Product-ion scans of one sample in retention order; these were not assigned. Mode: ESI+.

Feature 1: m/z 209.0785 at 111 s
SMALL	91.0537,92.0474,106.0658,116.0483,117.0540,134.0614,148.0428,163.0582
LARGE	144.0444,162.0551

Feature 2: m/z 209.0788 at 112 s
SMALL	109.0672,116.0486,124.0848,147.0938,148.0398,163.0579
LARGE	134.0605,144.0449,162.0544

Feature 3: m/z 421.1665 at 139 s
SMALL	110.0692,126.0562,142.0869,159.0953,195.0845,212.0981,287.1159,361.1511,403.1559
LARGE	421.1675

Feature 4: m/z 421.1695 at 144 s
SMALL	116.0712,136.0765,141.0519,173.1260,178.0812,315.1692,323.1154,361.1470,403.1611
LARGE	421.1682

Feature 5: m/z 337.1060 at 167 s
SMALL	84.0801,110.0715,120.0823,135.0549,175.0825,236.1131,246.1123,337.1050
LARGE	235.1075,335.1614

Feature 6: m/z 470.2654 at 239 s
SMALL	126.0910,166.0863,180.1020,285.1611,344.1739,468.3091
LARGE	345.1811,346.1844,470.2650

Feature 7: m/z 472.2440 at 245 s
SMALL	124.0752,168.0659,181.1053,304.1749,347.1607,348.1632,469.3101
LARGE	180.1023,303.1709

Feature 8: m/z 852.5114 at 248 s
SMALL	155.0699
LARGE	852.5108

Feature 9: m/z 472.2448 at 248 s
SMALL	124.0750,168.0661,181.1057,303.1705,345.1442,348.1637
LARGE	180.1022,347.1610

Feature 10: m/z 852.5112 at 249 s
SMALL	89.0621,133.0852,155.0702,159.0678,173.0806,180.1014,303.1703,593.3349,850.4522
LARGE	852.5095

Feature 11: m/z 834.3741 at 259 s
SMALL	181.1055,303.1718,305.1857,530.1946,531.1989
LARGE	180.1022

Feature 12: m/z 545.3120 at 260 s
SMALL	272.1473,406.2126,419.2209
LARGE	271.1442,297.1606,298.1659,420.2276,421.2365,422.2401,545.3126

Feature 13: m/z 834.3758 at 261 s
SMALL	181.1060,305.1869,403.0958,530.1946
LARGE	180.1022

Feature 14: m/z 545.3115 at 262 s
SMALL	180.1005,299.1696,419.2203
LARGE	271.1465,297.1603,298.1678,420.2279,421.2360,422.2391,545.3141

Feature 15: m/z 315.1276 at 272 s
SMALL	125.0940,133.0995,150.0642,181.0947,192.1046,227.1256,235.1729
LARGE	105.0334,149.0597,212.2013

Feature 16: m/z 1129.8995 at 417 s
SMALL	341.2842
LARGE	359.2950,360.2983

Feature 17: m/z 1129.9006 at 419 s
SMALL	341.2848
LARGE	359.2951,360.2988

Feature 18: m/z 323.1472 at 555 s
LARGE	60.0454,97.1035,109.1022,123.0818,209.0786,235.1305,256.2675,284.2935,321.1746,323.1483

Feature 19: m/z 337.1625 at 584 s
LARGE	109.1005,169.0867,191.0686,209.0793,277.1435,279.1589,284.2921,335.1785,335.2206,337.1669

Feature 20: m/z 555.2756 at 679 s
LARGE	123.0416,137.0565,165.0532,181.0844,193.0848,195.0972,197.0788,209.0794,237.1099,311.1497

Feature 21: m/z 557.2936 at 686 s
LARGE	123.0417,137.0575,181.0841,195.1007,197.0796,209.0797,223.0949,237.1116,251.1276,311.1494

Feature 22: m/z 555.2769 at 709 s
LARGE	123.0405,181.0822,195.1009,197.0794,209.0768,223.0917,237.1112,255.1204,267.1228,295.1497

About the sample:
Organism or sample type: Homo sapiens
Instrument: maXis
Preparation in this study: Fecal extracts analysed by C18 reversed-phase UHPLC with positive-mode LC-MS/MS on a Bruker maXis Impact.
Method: C18 RP-UHPLC, positive mode, Bruker maXis Impact
Treatment: baseline before ketone supplementation
Time: baseline
Material: feces
Dataset: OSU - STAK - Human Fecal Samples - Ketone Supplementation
